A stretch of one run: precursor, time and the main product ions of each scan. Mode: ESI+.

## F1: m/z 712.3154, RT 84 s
[712.310, 100], [240.131, 30], [239.117, 26], [710.380, 24], [259.145, 23], [267.112, 23], [269.127, 21], [452.225, 21]
[129.103, 21], [204.089, 20], [579.283, 19], [549.251, 19], [230.097, 19], [467.256, 19], [513.220, 19], [357.173, 18]
[695.302, 18], [374.207, 18], [197.128, 17], [110.073, 16], [508.250, 16], [193.097, 16], [241.158, 15], [426.241, 15]
[284.141, 15], [203.101, 14], [296.112, 14], [84.079, 14], [317.102, 14], [221.134, 14], [495.217, 14], [157.099, 14]
[405.179, 14], [238.084, 14], [269.161, 14], [397.168, 14]

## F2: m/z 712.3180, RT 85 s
[712.316, 100], [256.088, 34], [293.114, 23], [579.299, 21], [156.073, 21], [315.168, 18], [240.131, 18], [316.184, 15]
[181.056, 13], [508.238, 13], [129.103, 12], [217.079, 12], [263.068, 12], [549.246, 12], [398.153, 12], [693.312, 12]
[283.294, 11], [283.178, 11], [238.898, 11], [492.150, 11], [710.394, 11], [268.832, 11], [339.171, 11], [274.103, 11]
[241.143, 10], [110.074, 10], [243.027, 10], [158.125, 10], [235.112, 10], [490.246, 10], [584.238, 10], [225.125, 10]
[376.162, 10], [467.270, 10], [136.080, 9], [226.121, 9]

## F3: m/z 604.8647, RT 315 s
[229.154, 100], [228.134, 32], [511.319, 24], [230.155, 23], [398.234, 20], [284.196, 18], [409.275, 16], [337.104, 15]
[370.238, 14], [86.101, 14], [228.175, 13], [358.197, 13], [159.073, 13], [370.272, 12], [120.082, 12], [426.332, 12]
[391.157, 12], [243.134, 12], [463.161, 12], [285.151, 11], [352.266, 11], [201.123, 11], [474.274, 11], [351.207, 11]
[359.786, 11], [313.162, 11], [341.219, 11], [160.043, 11], [357.186, 11], [442.277, 11], [309.150, 10], [597.412, 10]
[284.138, 10], [258.152, 10], [201.075, 10], [227.152, 10]

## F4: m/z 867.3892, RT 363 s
[453.181, 100], [437.191, 50], [454.183, 33], [455.193, 13], [312.160, 11], [438.191, 9], [439.202, 8], [84.078, 8]
[451.272, 8], [217.041, 8], [343.197, 8], [377.255, 8], [395.929, 8], [132.095, 8], [224.097, 7], [202.085, 7]
[218.088, 7], [527.313, 7], [614.321, 7], [284.889, 7], [381.211, 7], [435.264, 7], [638.360, 7], [216.105, 6]
[357.183, 6], [451.163, 6], [102.059, 6], [136.075, 6], [331.189, 6], [456.896, 6], [727.499, 6], [742.330, 6]
[244.106, 6], [450.487, 6], [447.248, 6], [505.312, 6]

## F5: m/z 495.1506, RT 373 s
[437.194, 100], [184.073, 79], [438.194, 24], [149.130, 21], [303.120, 15], [185.076, 13], [211.117, 13], [296.045, 13]
[183.223, 12], [300.935, 12], [97.088, 12], [98.986, 12], [439.196, 12], [299.183, 12], [352.810, 11], [225.095, 11]
[136.014, 11], [256.828, 11], [365.088, 11], [195.021, 10], [394.885, 10], [311.256, 10], [135.004, 10], [235.112, 10]
[265.255, 10], [471.187, 9], [55.025, 9], [263.084, 9], [436.904, 9], [87.098, 9], [324.155, 9], [265.035, 9]
[365.776, 9], [211.065, 9], [125.003, 8], [195.113, 8]

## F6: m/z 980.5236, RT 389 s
[566.320, 100], [567.330, 52], [86.103, 26], [184.072, 23], [352.195, 17], [507.253, 16], [542.322, 15], [502.289, 15]
[566.395, 13], [540.362, 12], [500.274, 12], [504.321, 10], [921.330, 10], [547.190, 10], [663.188, 10], [718.339, 10]
[438.197, 10], [508.257, 10], [146.981, 9], [884.045, 9], [361.269, 9], [460.282, 9], [311.167, 9], [437.203, 9]
[865.449, 9], [239.802, 8], [566.249, 8], [570.692, 8], [310.967, 8], [668.301, 8], [526.364, 8], [710.152, 8]
[101.073, 8], [243.135, 8], [326.205, 8], [508.333, 8]

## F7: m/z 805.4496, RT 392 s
[437.193, 100], [483.243, 64], [391.244, 63], [542.316, 52], [438.192, 36], [392.247, 21], [184.073, 20], [104.108, 18]
[543.331, 15], [439.203, 13], [173.058, 13], [311.139, 12], [395.309, 12], [233.023, 12], [390.717, 11], [393.263, 11]
[184.126, 11], [484.238, 11], [521.115, 11], [380.738, 11], [215.139, 11], [365.028, 11], [435.186, 11], [520.354, 11]
[573.127, 10], [748.485, 10], [802.468, 10], [240.101, 10], [658.961, 10], [185.077, 10], [335.226, 10], [688.249, 10]
[223.036, 10], [494.287, 10], [308.267, 9], [370.766, 9]

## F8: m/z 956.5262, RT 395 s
[542.324, 100], [566.321, 20], [438.202, 19], [184.890, 19], [483.249, 18], [350.794, 17], [437.190, 16], [327.201, 15]
[503.482, 15], [543.323, 15], [135.036, 14], [314.081, 14], [124.018, 13], [929.313, 13], [260.105, 13], [389.010, 13]
[349.209, 12], [498.250, 12], [511.107, 12], [544.346, 12], [598.413, 12], [137.076, 12], [317.865, 12], [487.306, 12]
[678.184, 12], [864.081, 12], [104.108, 12], [211.140, 12], [617.060, 12], [780.645, 11], [818.318, 11], [455.247, 11]
[723.300, 11], [186.076, 11], [770.000, 11], [856.839, 11]

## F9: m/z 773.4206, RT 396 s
[437.190, 100], [135.000, 19], [438.196, 17], [542.318, 17], [359.221, 16], [545.351, 14], [405.920, 14], [361.160, 13]
[183.151, 13], [185.069, 13], [566.318, 13], [517.997, 12], [240.131, 12], [362.026, 12], [433.049, 12], [174.040, 11]
[287.158, 11], [119.080, 11], [532.232, 11], [235.146, 11], [243.076, 11], [709.951, 11], [639.426, 10], [440.189, 10]
[173.097, 10], [253.307, 10], [409.110, 10], [348.196, 10], [441.249, 10], [586.183, 10], [216.126, 10], [360.228, 9]
[703.013, 9], [267.276, 9], [359.183, 9], [393.422, 9]

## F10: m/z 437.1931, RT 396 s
[437.190, 100], [260.091, 14], [134.062, 14], [81.047, 13], [221.096, 12], [214.993, 12], [119.083, 11], [202.065, 11]
[379.188, 10], [141.097, 10], [152.008, 9], [105.069, 9], [264.269, 9], [421.980, 9], [164.928, 9], [287.087, 9]
[303.123, 9], [280.983, 9], [135.834, 9], [264.152, 9], [383.178, 8], [89.969, 8], [371.160, 8], [405.159, 8]
[419.167, 8], [316.141, 8], [340.127, 8], [316.332, 7], [135.003, 7], [381.173, 7], [321.248, 7], [324.158, 6]
[219.176, 6], [259.991, 6], [354.167, 6], [435.186, 5]

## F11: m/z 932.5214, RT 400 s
[518.320, 100], [519.323, 36], [459.247, 12], [520.327, 11], [86.099, 6], [460.250, 5], [313.275, 4], [628.235, 3]
[517.916, 3], [485.763, 3], [419.220, 3], [270.176, 2], [462.231, 2], [310.252, 2], [460.290, 2], [461.294, 2]
[593.245, 2], [461.256, 2], [504.053, 2], [496.340, 2], [498.246, 2], [178.038, 2], [343.656, 2], [460.318, 2]
[146.986, 2], [585.259, 2], [184.067, 2], [457.170, 2], [841.240, 2], [845.235, 2], [930.628, 2], [501.290, 2]
[840.439, 2]

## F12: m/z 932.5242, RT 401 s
[518.318, 100], [519.321, 31], [459.248, 16], [520.322, 10], [460.247, 9], [437.197, 7], [518.377, 6], [63.000, 6]
[214.152, 5], [519.224, 5], [227.104, 5], [580.268, 5], [285.094, 5], [188.148, 5], [438.102, 5], [235.103, 4]
[147.008, 4], [433.173, 4], [342.209, 4], [102.055, 4], [132.079, 4], [457.264, 4], [507.084, 4], [662.481, 4]
[441.508, 4], [517.934, 4], [350.183, 4], [546.279, 4], [611.194, 4], [453.158, 4], [608.223, 4], [146.988, 3]
[727.264, 3], [339.280, 3], [438.191, 3], [568.249, 3]

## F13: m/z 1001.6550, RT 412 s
[522.355, 100], [184.073, 70], [523.356, 34], [524.272, 26], [480.311, 20], [544.333, 20], [524.357, 16], [545.341, 11]
[339.286, 11], [518.320, 7], [525.277, 7], [455.671, 7], [185.075, 6], [104.106, 6], [463.293, 6], [380.928, 6]
[520.324, 6], [340.291, 6], [568.259, 6], [519.321, 5], [486.268, 5], [698.230, 5], [590.151, 5], [125.009, 5]
[419.256, 5], [217.138, 5], [348.107, 5], [527.218, 5], [354.149, 5], [186.070, 5], [140.069, 5], [191.033, 5]
[547.333, 5], [699.423, 5], [437.532, 5], [480.374, 5]

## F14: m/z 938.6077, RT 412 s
[544.337, 100], [545.341, 52], [502.289, 16], [546.354, 14], [462.293, 11], [339.289, 11], [518.317, 10], [146.984, 10]
[485.255, 10], [524.055, 8], [282.285, 7], [439.163, 7], [485.347, 7], [255.098, 7], [486.258, 6], [359.033, 6]
[441.241, 6], [453.882, 6], [497.328, 6], [607.531, 6], [184.072, 6], [503.277, 6], [202.974, 6], [459.234, 6]
[133.088, 5], [305.859, 5], [514.343, 5], [703.140, 5], [176.059, 5], [480.310, 5], [522.355, 5], [524.273, 5]
[173.131, 5], [496.339, 5], [592.321, 5], [101.941, 5]

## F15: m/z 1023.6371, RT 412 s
[544.337, 100], [545.336, 52], [546.359, 16], [184.074, 11], [485.264, 10], [480.520, 9], [548.335, 9], [502.286, 8]
[523.361, 8], [103.122, 8], [603.940, 8], [546.294, 8], [496.342, 8], [544.649, 7], [575.308, 7], [599.230, 7]
[343.969, 7], [687.227, 7], [59.073, 7], [270.176, 7], [423.226, 6], [405.223, 6], [545.429, 6], [568.264, 6]
[504.084, 6], [524.276, 6], [525.265, 6], [657.247, 6], [709.193, 6], [484.270, 5], [217.074, 5], [485.224, 5]
[518.315, 5], [104.104, 5], [353.151, 5], [572.323, 5]

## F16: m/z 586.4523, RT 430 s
[242.286, 100], [243.288, 16], [365.206, 15], [265.259, 14], [397.291, 14], [93.067, 13], [271.109, 13], [160.038, 13]
[470.248, 13], [244.109, 12], [389.202, 12], [308.253, 11], [275.182, 11], [311.223, 11], [410.897, 11], [395.166, 11]
[221.137, 11], [135.079, 11], [365.132, 11], [289.207, 10], [420.931, 10], [183.154, 10], [240.150, 10], [324.065, 10]
[372.161, 10], [358.231, 10], [194.955, 9], [325.825, 9], [584.288, 9], [428.173, 9], [229.146, 9], [245.222, 9]
[177.106, 9], [189.044, 9], [193.083, 9], [292.723, 9]

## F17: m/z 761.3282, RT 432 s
[184.072, 100], [419.182, 60], [420.184, 30], [421.235, 22], [758.561, 14], [365.135, 13], [422.234, 13], [421.191, 11]
[274.092, 11], [759.579, 10], [328.997, 10], [135.001, 9], [184.113, 9], [139.061, 8], [87.098, 8], [622.602, 8]
[366.148, 8], [523.136, 7], [185.081, 7], [233.150, 7], [73.876, 7], [343.291, 7], [375.770, 7], [619.596, 7]
[758.610, 7], [453.086, 7], [267.120, 7], [334.908, 7], [467.209, 7], [575.361, 7], [445.277, 6], [532.338, 6]
[321.893, 6], [540.085, 6], [109.111, 6], [152.052, 6]

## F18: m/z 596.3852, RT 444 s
[596.385, 100], [415.262, 32], [80.951, 25], [184.070, 25], [386.040, 25], [117.089, 25], [219.124, 25], [318.202, 24]
[157.825, 24], [177.110, 24], [188.151, 24], [381.314, 23], [121.065, 23], [190.888, 22], [215.095, 22], [430.116, 22]
[133.087, 21], [134.023, 20], [244.899, 20], [337.113, 20], [433.243, 20], [135.003, 20], [222.879, 20], [318.365, 19]
[89.060, 19], [226.146, 19], [302.147, 19], [185.981, 19], [203.770, 19], [301.135, 19], [593.362, 18], [319.227, 18]
[348.864, 18], [173.126, 18], [250.216, 18], [319.167, 18]

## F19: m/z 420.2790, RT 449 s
[420.278, 100], [293.134, 48], [347.232, 19], [206.124, 18], [127.038, 17], [327.816, 16], [172.076, 15], [127.060, 15]
[333.161, 15], [135.000, 15], [211.036, 14], [224.032, 14], [294.921, 14], [171.061, 14], [159.114, 14], [69.037, 13]
[334.063, 13], [322.075, 13], [312.150, 12], [321.983, 12], [296.702, 12], [155.065, 11], [246.888, 11], [108.007, 10]
[301.136, 10], [365.202, 10], [218.159, 10], [358.159, 10], [95.099, 10], [349.919, 10], [294.143, 9], [418.244, 9]
[334.177, 9], [321.213, 8], [348.192, 8], [212.155, 8]

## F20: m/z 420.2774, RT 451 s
[420.277, 100], [127.040, 57], [293.131, 36], [256.115, 34], [298.304, 34], [80.951, 31], [171.062, 31], [155.009, 31]
[200.940, 30], [182.077, 30], [195.027, 28], [192.928, 27], [154.069, 26], [216.149, 26], [365.229, 26], [167.041, 25]
[106.080, 24], [363.182, 24], [379.173, 24], [220.051, 23], [258.136, 23], [301.139, 23], [333.168, 23], [361.969, 23]
[215.093, 22], [104.961, 21], [270.906, 21], [363.222, 21], [133.066, 21], [218.973, 21], [235.094, 21], [149.098, 20]
[145.010, 19], [230.146, 19], [418.288, 18], [397.422, 17]

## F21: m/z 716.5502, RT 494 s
[184.074, 100], [337.105, 15], [185.074, 12], [403.272, 11], [339.297, 9], [333.128, 8], [306.980, 8], [403.303, 7]
[415.204, 7], [152.001, 7], [337.271, 7], [159.034, 7], [280.065, 7], [221.137, 7], [337.307, 7], [517.147, 7]
[579.503, 6], [177.110, 6], [276.275, 6], [135.002, 6], [279.962, 6], [286.223, 6], [210.004, 6], [448.271, 6]
[371.191, 6], [310.344, 6], [317.008, 6], [339.105, 6], [255.889, 6], [338.114, 6], [451.011, 6], [478.313, 6]
[142.024, 5], [168.094, 5], [188.026, 5], [362.931, 5]

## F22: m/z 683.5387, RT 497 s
[353.266, 100], [354.268, 54], [176.067, 10], [225.856, 10], [353.320, 10], [680.334, 10], [195.102, 9], [343.276, 9]
[435.103, 9], [281.997, 9], [196.013, 8], [256.930, 8], [140.017, 8], [231.054, 8], [299.087, 8], [681.413, 8]
[485.421, 8], [666.227, 8], [252.093, 8], [352.228, 8], [351.904, 7], [443.992, 7], [160.033, 7], [270.896, 7]
[360.896, 7], [403.282, 7], [482.373, 7], [257.280, 7], [301.129, 7], [514.303, 7], [145.084, 7], [427.268, 6]
[545.216, 6], [56.965, 6], [243.132, 6], [326.899, 6]

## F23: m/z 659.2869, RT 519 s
[659.284, 100], [639.300, 14], [163.116, 13], [270.972, 12], [127.150, 11], [582.815, 11], [416.251, 11], [135.008, 11]
[138.053, 11], [302.141, 11], [344.040, 11], [517.388, 11], [129.067, 10], [393.087, 10], [168.066, 10], [236.945, 10]
[338.016, 10], [296.104, 10], [268.275, 9], [465.862, 9], [585.828, 9], [341.221, 9], [395.116, 9], [470.072, 9]
[303.068, 9], [381.908, 9], [428.017, 9], [459.265, 9], [391.162, 8], [160.036, 8], [646.181, 8], [638.321, 8]
[518.347, 8], [526.188, 8], [527.179, 8], [161.020, 7]

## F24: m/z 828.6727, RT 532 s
[184.073, 100], [185.074, 16], [649.498, 13], [766.574, 10], [186.074, 9], [828.684, 9], [627.527, 8], [105.945, 8]
[826.648, 7], [86.095, 7], [223.961, 7], [149.935, 7], [264.266, 7], [310.281, 7], [826.687, 7], [782.552, 6]
[762.501, 6], [101.883, 6], [74.025, 6], [585.512, 6], [146.982, 6], [374.681, 6], [363.283, 6], [772.517, 6]
[201.129, 6], [343.840, 5], [647.575, 5], [302.957, 5], [338.030, 5], [357.156, 5], [358.769, 5], [514.840, 5]
[304.981, 5], [758.604, 5], [747.496, 5], [772.568, 5]

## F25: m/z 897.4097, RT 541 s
[897.401, 100], [184.073, 38], [756.549, 37], [268.130, 27], [127.040, 24], [483.226, 24], [219.040, 24], [758.569, 22]
[465.204, 20], [827.550, 19], [894.544, 19], [326.008, 18], [576.510, 18], [867.532, 18], [197.078, 17], [643.039, 17]
[760.475, 17], [769.542, 17], [893.530, 17], [239.094, 17], [305.980, 17], [415.216, 16], [835.725, 16], [756.359, 16]
[307.998, 16], [817.573, 16], [307.121, 15], [452.215, 15], [895.418, 15], [690.958, 15], [240.100, 15], [198.075, 14]
[723.938, 14], [865.396, 14], [291.079, 14], [301.225, 14]

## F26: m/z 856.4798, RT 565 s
[184.073, 100], [856.481, 27], [305.981, 21], [756.549, 14], [675.525, 12], [854.698, 12], [800.539, 11], [796.611, 10]
[185.079, 10], [246.910, 9], [792.597, 9], [286.146, 9], [205.104, 8], [207.999, 8], [687.593, 8], [146.980, 8]
[101.969, 8], [673.495, 8], [125.005, 8], [302.929, 8], [772.511, 7], [851.501, 7], [782.557, 7], [104.108, 7]
[140.029, 7], [268.995, 7], [283.013, 7], [649.687, 7], [519.279, 7], [654.540, 7], [757.545, 7], [841.547, 7]
[191.141, 7], [488.071, 7], [522.614, 7], [164.011, 7]

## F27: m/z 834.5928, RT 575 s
[184.073, 100], [264.269, 31], [493.479, 29], [492.473, 28], [832.578, 22], [649.520, 21], [651.526, 19], [185.076, 18]
[237.233, 17], [773.518, 17], [236.237, 15], [782.579, 14], [775.499, 14], [207.999, 14], [62.091, 13], [244.166, 13]
[834.589, 12], [145.077, 12], [146.984, 11], [653.543, 11], [87.050, 11], [271.712, 11], [133.105, 11], [245.232, 11]
[830.076, 11], [473.487, 11], [417.826, 10], [173.131, 10], [208.027, 10], [148.982, 10], [650.508, 10], [794.588, 10]
[282.285, 10], [734.569, 10], [137.866, 10], [707.460, 9]

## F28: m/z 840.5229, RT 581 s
[184.072, 100], [783.569, 29], [782.563, 24], [305.982, 19], [756.560, 19], [146.984, 17], [782.619, 16], [175.161, 13]
[652.545, 13], [573.489, 12], [783.514, 11], [226.946, 11], [837.611, 11], [131.083, 10], [723.498, 10], [659.532, 10]
[95.080, 10], [117.076, 10], [185.078, 10], [327.201, 10], [763.836, 9], [783.331, 9], [135.003, 9], [654.560, 9]
[171.810, 9], [220.137, 9], [291.212, 9], [395.681, 9], [592.506, 9], [651.521, 9], [694.679, 9], [779.474, 9]
[583.467, 8], [621.413, 8], [104.108, 8], [242.881, 8]

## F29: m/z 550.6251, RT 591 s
[550.626, 100], [389.253, 17], [184.888, 16], [182.895, 15], [127.841, 15], [297.961, 15], [164.079, 14], [298.346, 14]
[151.996, 13], [357.137, 13], [545.472, 13], [480.198, 12], [101.062, 12], [218.911, 12], [207.098, 12], [430.307, 12]
[242.847, 11], [376.148, 11], [409.336, 11], [346.777, 11], [469.347, 11], [508.558, 11], [465.518, 10], [466.256, 10]
[177.082, 10], [548.404, 10], [405.340, 10], [414.132, 10], [323.962, 9], [345.224, 9], [239.089, 8], [510.600, 8]
[208.959, 8], [395.408, 8], [343.140, 8], [134.999, 7]

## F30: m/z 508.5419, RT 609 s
[284.292, 100], [263.956, 85], [371.180, 81], [492.545, 69], [184.882, 68], [82.943, 67], [134.996, 67], [239.119, 65]
[399.279, 65], [111.045, 64], [269.243, 64], [365.130, 64], [177.071, 63], [256.264, 63], [426.217, 63], [204.970, 62]
[258.280, 62], [89.059, 60], [339.907, 58], [345.139, 58], [505.509, 58], [196.869, 57], [150.061, 56], [289.180, 55]
[249.870, 54], [302.894, 54], [362.336, 54], [233.156, 52], [375.782, 52], [429.441, 52], [494.389, 52], [132.990, 51]
[249.057, 50], [271.973, 50], [175.072, 49], [192.986, 48]

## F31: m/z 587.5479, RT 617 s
[587.551, 100], [147.019, 12], [176.060, 7], [158.969, 7], [337.128, 7], [464.777, 7], [135.003, 6], [269.107, 6]
[343.775, 5], [251.892, 5], [475.657, 5], [302.072, 5], [340.344, 5], [435.195, 5], [503.046, 5], [330.005, 5]
[296.193, 5], [329.179, 5], [498.926, 5], [360.142, 5], [474.977, 4], [90.988, 4], [443.027, 4], [270.014, 4]
[134.012, 4], [256.946, 4], [357.108, 4], [585.569, 4], [389.223, 4], [585.073, 4], [175.035, 4], [476.572, 4]
[132.986, 4], [344.933, 3], [253.099, 3], [242.851, 3]

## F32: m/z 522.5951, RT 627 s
[522.592, 100], [229.113, 18], [196.122, 16], [135.000, 13], [175.040, 13], [184.907, 13], [175.019, 13], [148.926, 12]
[158.967, 12], [228.229, 12], [184.885, 12], [195.963, 12], [270.976, 12], [252.893, 11], [297.916, 11], [520.253, 11]
[137.137, 11], [356.971, 11], [381.332, 11], [454.958, 11], [254.042, 11], [132.154, 11], [520.534, 11], [256.255, 10]
[280.094, 10], [284.279, 10], [200.194, 9], [329.134, 9], [331.139, 9], [340.365, 9], [225.979, 9], [268.301, 9]
[400.022, 9], [455.031, 9], [211.105, 8], [195.113, 8]

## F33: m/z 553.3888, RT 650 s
[313.180, 100], [550.629, 41], [314.177, 28], [551.629, 25], [553.390, 23], [263.195, 17], [176.065, 13], [260.008, 13]
[184.893, 12], [134.999, 12], [178.906, 11], [218.914, 11], [163.065, 10], [195.980, 10], [337.106, 10], [353.050, 10]
[189.076, 10], [298.351, 10], [166.102, 10], [500.009, 10], [398.203, 9], [551.020, 9], [227.092, 9], [271.269, 9]
[90.981, 9], [254.996, 9], [223.981, 9], [242.070, 9], [347.180, 9], [233.132, 8], [281.717, 8], [369.967, 8]
[245.923, 8], [296.287, 8], [327.219, 8], [509.558, 8]

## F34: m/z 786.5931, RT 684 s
[184.073, 100], [216.924, 22], [577.519, 21], [786.591, 20], [146.980, 19], [625.895, 18], [599.489, 18], [226.944, 17]
[317.914, 16], [147.982, 16], [90.974, 15], [185.082, 15], [270.990, 14], [339.288, 14], [343.213, 14], [103.056, 14]
[426.857, 14], [257.960, 14], [332.018, 14], [723.756, 13], [516.898, 13], [279.247, 13], [306.990, 13], [723.484, 13]
[97.065, 12], [360.960, 12], [480.842, 12], [737.512, 12], [783.567, 12], [326.956, 12], [595.178, 12], [194.999, 12]
[204.998, 12], [256.974, 12], [406.845, 12], [758.536, 12]

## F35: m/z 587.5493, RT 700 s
[587.549, 100], [135.003, 24], [226.952, 20], [233.029, 17], [216.925, 15], [195.970, 13], [242.936, 13], [313.174, 13]
[184.176, 13], [147.002, 12], [166.098, 12], [475.316, 12], [200.963, 12], [453.241, 12], [202.007, 12], [332.840, 12]
[203.057, 11], [266.115, 11], [228.924, 11], [132.988, 10], [165.095, 10], [224.989, 10], [315.860, 10], [336.144, 10]
[162.992, 10], [188.903, 10], [218.924, 10], [104.013, 9], [248.986, 9], [257.078, 9], [257.157, 9], [117.109, 9]
[256.909, 9], [557.683, 9], [324.898, 9], [256.887, 8]

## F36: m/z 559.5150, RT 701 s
[559.514, 100], [158.965, 42], [226.948, 19], [324.908, 16], [373.202, 13], [87.976, 13], [363.193, 13], [519.493, 13]
[158.991, 12], [175.041, 12], [216.001, 12], [395.199, 12], [287.992, 12], [318.873, 12], [515.319, 12], [557.451, 12]
[264.269, 12], [190.019, 11], [218.092, 11], [240.037, 11], [265.036, 11], [357.141, 11], [175.146, 11], [352.913, 11]
[538.175, 11], [423.150, 11], [296.914, 10], [352.801, 10], [97.890, 10], [162.994, 10], [214.062, 10], [90.977, 10]
[227.953, 10], [295.891, 10], [352.972, 10], [123.013, 10]

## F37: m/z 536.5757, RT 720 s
[536.576, 100], [282.276, 20], [284.291, 15], [282.312, 10], [219.085, 8], [130.901, 7], [107.867, 7], [163.008, 7]
[184.898, 7], [102.094, 7], [366.074, 6], [98.104, 6], [150.974, 6], [125.034, 6], [223.988, 6], [254.286, 6]
[255.010, 6], [304.132, 6], [85.102, 6], [113.995, 6], [135.009, 6], [252.132, 6], [327.331, 6], [533.331, 6]
[295.318, 6], [204.993, 5], [233.021, 5], [270.317, 5], [274.976, 5], [334.088, 5], [176.068, 5], [219.998, 5]
[277.984, 5], [142.098, 5], [216.922, 5], [231.966, 5]

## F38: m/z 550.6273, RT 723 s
[550.623, 100], [286.930, 13], [233.025, 12], [220.947, 12], [243.942, 11], [295.899, 11], [226.946, 11], [544.517, 11]
[135.004, 10], [337.104, 10], [381.050, 10], [218.920, 10], [90.976, 9], [233.926, 9], [216.931, 9], [254.280, 9]
[480.404, 9], [492.536, 9], [294.025, 9], [299.131, 9], [177.104, 9], [177.122, 9], [191.092, 9], [212.034, 9]
[231.990, 9], [234.026, 9], [282.286, 9], [310.877, 9], [419.315, 9], [163.073, 9], [321.089, 9], [176.065, 8]
[289.993, 8], [415.092, 8], [316.853, 8], [345.125, 8]

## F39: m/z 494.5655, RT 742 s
[494.565, 100], [158.965, 43], [135.004, 29], [148.028, 20], [162.049, 20], [226.952, 19], [104.013, 19], [184.887, 19]
[133.105, 18], [314.860, 18], [195.989, 17], [205.115, 17], [142.902, 17], [147.009, 17], [190.018, 17], [257.878, 17]
[132.988, 16], [197.006, 16], [216.919, 16], [283.174, 16], [306.970, 16], [449.376, 16], [255.060, 15], [326.799, 15]
[460.390, 15], [293.902, 15], [478.484, 14], [253.947, 14], [254.052, 14], [162.997, 13], [463.980, 13], [240.194, 13]
[366.085, 13], [124.892, 13], [212.017, 12], [298.023, 12]

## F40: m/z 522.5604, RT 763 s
[522.559, 100], [216.922, 12], [270.284, 9], [135.002, 9], [466.479, 7], [162.996, 7], [104.008, 7], [147.018, 6]
[246.938, 6], [324.349, 6], [520.594, 6], [340.355, 6], [226.944, 6], [90.977, 6], [162.059, 6], [191.971, 6]
[517.898, 6], [279.088, 6], [391.146, 6], [439.514, 6], [175.031, 5], [216.951, 5], [354.366, 5], [134.017, 5]
[327.197, 5], [436.494, 5], [520.299, 5], [257.999, 4], [284.292, 4], [337.099, 4], [383.852, 4], [217.086, 4]
[250.883, 4], [264.858, 4], [298.348, 4], [252.871, 4]

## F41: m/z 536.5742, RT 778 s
[536.575, 100], [299.305, 34], [270.978, 21], [208.884, 20], [135.008, 15], [216.920, 15], [324.037, 14], [137.004, 14]
[210.139, 13], [278.142, 13], [162.046, 13], [242.921, 13], [98.092, 13], [190.015, 13], [198.865, 12], [298.984, 12]
[111.118, 12], [173.115, 12], [104.008, 11], [176.057, 11], [284.011, 11], [303.888, 11], [342.860, 11], [352.904, 11]
[160.038, 11], [281.301, 11], [282.277, 11], [296.042, 11], [263.959, 11], [233.026, 10], [405.187, 10], [481.479, 10]
[263.000, 10], [279.280, 10], [315.004, 10], [419.008, 10]

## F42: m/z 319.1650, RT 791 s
[319.164, 100], [213.115, 34], [236.103, 31], [184.885, 19], [237.114, 19], [238.105, 16], [214.123, 16], [304.131, 14]
[123.097, 12], [262.113, 12], [248.111, 12], [107.063, 11], [204.128, 10], [239.086, 10], [244.131, 10], [278.136, 10]
[276.132, 10], [162.099, 10], [239.116, 10], [263.108, 9], [178.925, 9], [246.092, 9], [249.111, 9], [256.121, 9]
[259.131, 9], [278.162, 9], [96.081, 9], [261.113, 9], [130.099, 8], [264.121, 8], [188.075, 8], [263.162, 8]
[279.128, 8], [156.052, 8], [158.093, 8], [189.126, 8]

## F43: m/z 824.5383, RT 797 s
[184.073, 100], [756.549, 52], [185.075, 50], [226.950, 47], [757.545, 33], [697.466, 27], [86.100, 24], [87.044, 15]
[283.994, 14], [575.476, 14], [45.913, 14], [186.085, 14], [146.054, 13], [566.972, 13], [821.559, 13], [146.980, 12]
[164.995, 12], [124.999, 12], [90.975, 12], [140.147, 12], [811.063, 12], [84.077, 12], [488.928, 12], [821.495, 12]
[639.673, 12], [362.939, 11], [491.362, 11], [540.687, 11], [758.561, 11], [106.955, 11], [137.134, 11], [618.840, 11]
[682.790, 11], [821.606, 11], [822.611, 11], [472.897, 11]

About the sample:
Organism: Homo sapiens
Acquired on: maXis
Method: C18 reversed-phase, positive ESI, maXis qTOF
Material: sputum
Study: Cross Sectional CF Sputum Samples
MassIVE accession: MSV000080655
